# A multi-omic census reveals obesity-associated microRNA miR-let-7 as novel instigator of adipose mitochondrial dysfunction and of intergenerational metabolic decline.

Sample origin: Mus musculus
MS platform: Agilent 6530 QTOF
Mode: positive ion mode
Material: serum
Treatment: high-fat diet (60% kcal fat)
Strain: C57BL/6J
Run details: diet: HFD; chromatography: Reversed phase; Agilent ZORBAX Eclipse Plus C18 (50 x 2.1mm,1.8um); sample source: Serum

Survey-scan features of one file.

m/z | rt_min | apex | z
385.128 | 1.47 | 4.2e3 | -
134.081 | 1.47 | 2.2e3 | -
136.051 | 1.47 | 1.3e3 | -
420.194 | 1.47 | 9.4e2 | -
88.076 | 1.47 | 8.5e2 | -
265.024 | 1.47 | 8.0e2 | -
109.075 | 1.47 | 7.2e2 | -
679.102 | 1.47 | 2.2e3 | -
355.073 | 1.47 | 2.0e3 | -
177.033 | 1.47 | 1.2e3 | -
298.571 | 1.47 | 1.1e3 | -
625.136 | 1.47 | 1.0e3 | -
313.112 | 1.47 | 8.7e2 | -
415.080 | 1.47 | 8.2e2 | -
651.111 | 1.48 | 4.2e3 | 1
326.058 | 1.48 | 2.8e3 | -
275.568 | 1.48 | 2.0e3 | -
174.033 | 1.48 | 1.9e3 | -
334.544 | 1.48 | 1.5e3 | -
659.112 | 1.48 | 1.3e3 | -
139.050 | 1.48 | 1.2e3 | -
614.438 | 1.48 | 1.1e3 | -
126.065 | 1.48 | 3.1e3 | -
204.238 | 1.48 | 1.8e3 | -
689.059 | 1.48 | 1.7e3 | -
673.093 | 1.48 | 1.1e3 | -
666.077 | 1.48 | 1.1e3 | -
538.129 | 1.48 | 9.9e2 | -
185.041 | 1.48 | 9.5e2 | -
278.149 | 1.48 | 7.1e2 | -
107.091 | 1.48 | 6.9e2 | -
241.154 | 1.49 | 3.7e3 | -
242.117 | 1.49 | 2.0e3 | -
668.078 | 1.49 | 1.8e3 | -
318.069 | 1.49 | 1.0e3 | -
123.061 | 1.49 | 9.9e2 | -
296.107 | 1.49 | 8.5e2 | -
176.106 | 1.49 | 8.1e2 | -
233.112 | 1.49 | 1.9e3 | -
339.154 | 1.50 | 1.5e3 | -
